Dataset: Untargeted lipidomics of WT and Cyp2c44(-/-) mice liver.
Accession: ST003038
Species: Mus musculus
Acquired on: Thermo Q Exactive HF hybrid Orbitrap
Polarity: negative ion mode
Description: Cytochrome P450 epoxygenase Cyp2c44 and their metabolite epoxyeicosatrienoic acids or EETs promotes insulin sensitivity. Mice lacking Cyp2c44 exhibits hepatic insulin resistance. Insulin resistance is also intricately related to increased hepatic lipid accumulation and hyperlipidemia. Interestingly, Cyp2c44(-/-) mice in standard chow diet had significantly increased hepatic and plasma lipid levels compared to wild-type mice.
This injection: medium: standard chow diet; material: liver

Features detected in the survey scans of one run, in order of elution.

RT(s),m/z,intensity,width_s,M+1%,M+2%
461,389.183,2.9e5,6,-,-
461,417.178,2.7e5,11,-,-
461,347.135,2.7e5,5,-,-
461,387.167,2.6e5,6,-,-
461,315.110,2.5e5,6,-,-
461,453.396,2.4e5,6,-,-
461,271.083,2.4e5,5,-,-
461,359.135,2.4e5,7,-,-
461,721.599,2.4e5,7,-,-
461,591.536,2.4e5,9,-,-
461,403.161,2.3e5,8,-,-
461,507.442,2.3e5,7,-,-
461,411.348,2.2e5,11,-,-
461,765.623,2.2e5,7,-,-
461,431.229,2.2e5,7,-,-
461,733.600,2.1e5,9,-,-
461,763.610,2.0e5,7,-,-
461,661.578,2.0e5,11,-,-
461,405.177,1.9e5,4,-,-
461,375.203,1.9e5,6,-,-
461,749.594,1.9e5,8,-,-
461,371.172,1.9e5,8,-,-
461,753.625,1.9e5,10,-,-
461,781.619,1.9e5,12,-,-
461,467.411,1.8e5,7,-,-
461,737.594,1.8e5,18,-,-
461,725.593,1.7e5,17,-,-
462,231.932,1.5e6,13,-,-
462,894.587,1.3e6,8,53,-
462,632.456,1.2e6,6,37,-
462,715.428,1.1e6,6,40,-
462,614.446,1.1e6,6,41,-
462,651.557,1.0e6,7,45,18
462,791.487,9.9e5,4,64,-
462,695.511,9.8e5,13,42,21
462,738.509,9.6e5,4,43,-
462,273.098,8.7e5,7,-,-
462,245.103,8.3e5,6,-,-
462,910.584,7.3e5,7,56,24
462,738.472,7.3e5,4,-,-
462,637.541,6.5e5,7,50,-
462,729.444,6.5e5,4,-,-
462,621.546,6.4e5,8,42,-
462,581.515,6.2e5,5,-,-
462,693.568,5.9e5,7,49,-
462,950.635,5.8e5,4,-,-
462,619.421,5.7e5,7,34,-
462,231.088,5.6e5,7,-,-
462,635.451,5.4e5,14,-,-
462,289.130,5.3e5,7,-,-
462,730.447,5.3e5,4,-,-
462,331.141,4.6e5,7,-,-
462,679.413,4.5e5,5,-,-
462,788.488,4.3e5,9,59,-
462,562.389,4.3e5,4,-,-
462,808.513,4.2e5,6,-,-
462,740.486,4.0e5,5,-,-
462,679.552,3.8e5,7,-,-
462,637.577,3.7e5,5,-,-
462,439.380,3.7e5,6,-,-
462,691.589,3.3e5,7,-,-
462,663.412,3.1e5,7,-,-
462,259.082,3.1e5,8,-,-
462,313.130,3.0e5,6,-,-
462,705.568,2.8e5,6,-,-
462,401.182,2.8e5,6,-,-
462,255.088,2.7e5,8,-,-
462,357.156,2.7e5,7,-,-
462,327.146,2.6e5,7,-,-
462,275.114,2.6e5,8,-,-
462,837.517,2.5e5,8,-,-
462,515.424,2.5e5,6,-,-
462,331.177,2.5e5,6,-,-
462,243.088,2.4e5,7,-,-
462,301.094,2.3e5,7,-,-
462,261.098,2.3e5,8,-,-
462,681.567,2.3e5,8,-,-
462,577.433,2.3e5,6,-,-
462,639.555,2.3e5,7,-,-
462,469.390,2.1e5,9,-,-
462,625.539,1.9e5,13,-,-
462,747.615,1.9e5,7,-,-
462,749.630,1.8e5,12,-,-
462,680.591,1.8e5,22,-,-
462,681.459,1.7e5,13,-,-
463,536.372,7.8e5,4,-,-
463,820.568,7.4e5,6,56,-
463,874.518,2.8e5,9,-,-
463,949.531,2.6e5,6,-,-
463,801.549,2.6e5,13,-,-
463,737.630,2.0e5,13,-,-
464,880.512,1.2e6,6,66,-
464,689.404,1.1e6,3,-,-
464,861.515,7.0e5,4,-,-
464,563.434,5.1e5,4,-,-
464,876.480,3.3e5,3,-,-
465,887.533,1.2e6,5,56,-
465,923.507,1.2e6,4,56,-
465,841.504,7.2e5,3,-,-
465,763.511,4.2e5,11,-,-
